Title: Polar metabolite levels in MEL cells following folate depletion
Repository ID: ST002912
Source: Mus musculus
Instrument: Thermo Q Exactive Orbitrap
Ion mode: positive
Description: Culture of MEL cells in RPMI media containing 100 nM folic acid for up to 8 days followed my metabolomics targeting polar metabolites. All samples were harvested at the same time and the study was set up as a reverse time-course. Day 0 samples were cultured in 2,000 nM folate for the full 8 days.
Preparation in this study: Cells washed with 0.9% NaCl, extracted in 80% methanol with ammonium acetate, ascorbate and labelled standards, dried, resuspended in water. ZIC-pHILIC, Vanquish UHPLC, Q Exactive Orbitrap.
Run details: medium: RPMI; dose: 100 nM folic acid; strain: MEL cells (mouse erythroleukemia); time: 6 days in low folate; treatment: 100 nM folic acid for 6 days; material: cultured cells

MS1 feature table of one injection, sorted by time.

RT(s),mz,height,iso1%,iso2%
706,511.947,1.3e5,21,17
706,340.080,8.2e4,-,-
706,249.071,6.2e4,-,-
706,520.100,5.1e4,-,-
707,506.993,1.7e5,-,-
707,530.993,9.3e4,30,16
709,290.098,1.6e5,-,-
709,746.098,9.2e4,-,-
709,507.977,7.3e4,-,-
709,505.943,6.1e4,-,-
709,74.060,5.7e4,-,-
709,308.109,5.6e4,-,-
711,388.030,2.0e5,6,-
713,308.081,4.8e5,17,-
713,310.086,2.3e5,-,-
713,168.990,2.1e5,-,-
713,234.077,2.0e5,-,-
713,245.233,1.5e5,-,-
713,399.144,1.3e5,-,-
713,371.265,1.3e5,21,-
713,745.201,1.3e5,-,-
713,150.979,8.0e4,-,-
713,308.064,7.3e4,-,-
713,214.099,6.7e4,-,-
713,373.104,6.6e4,41,-
713,129.139,5.5e4,-,-
713,184.133,5.5e4,-,-
713,212.084,5.4e4,-,-
714,308.584,4.2e5,19,-
714,484.116,2.7e5,17,12
715,619.165,3.2e5,19,-
715,162.076,3.2e5,-,-
715,651.110,3.0e5,29,-
715,262.050,2.5e5,-,-
715,638.145,1.7e5,-,-
715,454.097,1.5e5,-,-
715,250.051,1.4e5,-,-
715,657.122,1.3e5,-,-
715,238.038,1.1e5,-,-
715,669.078,9.3e4,-,-
715,760.584,8.3e4,-,-
715,612.126,8.3e4,-,-
715,70.571,5.9e4,-,-
715,675.070,5.7e4,-,-
715,175.119,5.6e4,-,-
715,215.223,5.2e4,-,-
717,326.056,8.4e4,-,-
718,180.087,5.1e5,-,-
718,590.089,4.5e5,17,-
718,157.170,2.4e5,-,-
718,259.092,1.5e5,-,-
718,89.107,1.4e5,-,-
718,306.075,5.3e4,-,-
720,375.223,1.8e5,18,-
720,556.137,1.3e5,-,-
720,298.187,9.9e4,-,-
720,487.950,7.3e4,31,-
720,310.095,6.1e4,-,-
720,177.039,6.1e4,-,-
722,202.180,4.1e5,-,-
722,259.021,1.7e5,-,-
722,200.164,1.5e5,-,-
722,245.076,1.5e5,-,-
722,277.031,1.1e5,-,-
722,277.199,1.0e5,-,-
722,151.096,7.5e4,-,-
722,198.112,7.2e4,-,-
722,246.133,7.1e4,-,-
722,232.092,6.2e4,-,-
722,172.097,6.1e4,-,-
722,356.243,5.9e4,-,-
722,170.117,5.3e4,-,-
722,271.053,5.3e4,-,-
724,263.087,7.1e5,12,-
724,465.981,1.5e5,7,-
724,380.075,6.5e4,-,-
725,128.107,3.5e5,-,-
725,172.133,3.2e5,-,-
725,188.115,1.3e5,-,-
725,445.035,1.1e5,20,15
725,212.164,6.5e4,-,-
725,195.025,5.5e4,-,-
726,544.902,5.7e4,-,-
727,499.002,4.7e5,11,3
727,243.026,3.8e5,-,-
727,520.971,3.4e5,21,15
727,528.925,3.1e5,25,17
727,225.016,2.1e5,-,-
727,186.149,1.0e5,-,-
727,127.039,8.4e4,-,-
727,188.092,5.8e4,-,-
727,212.084,5.6e4,-,-
727,340.248,5.4e4,-,-
728,405.009,1.9e5,-,-
728,522.922,1.4e5,16,-
728,479.981,8.2e4,14,14
728,541.982,7.6e4,-,-
728,540.933,6.8e4,-,-
728,325.042,6.5e4,-,-
728,530.033,6.2e4,-,-
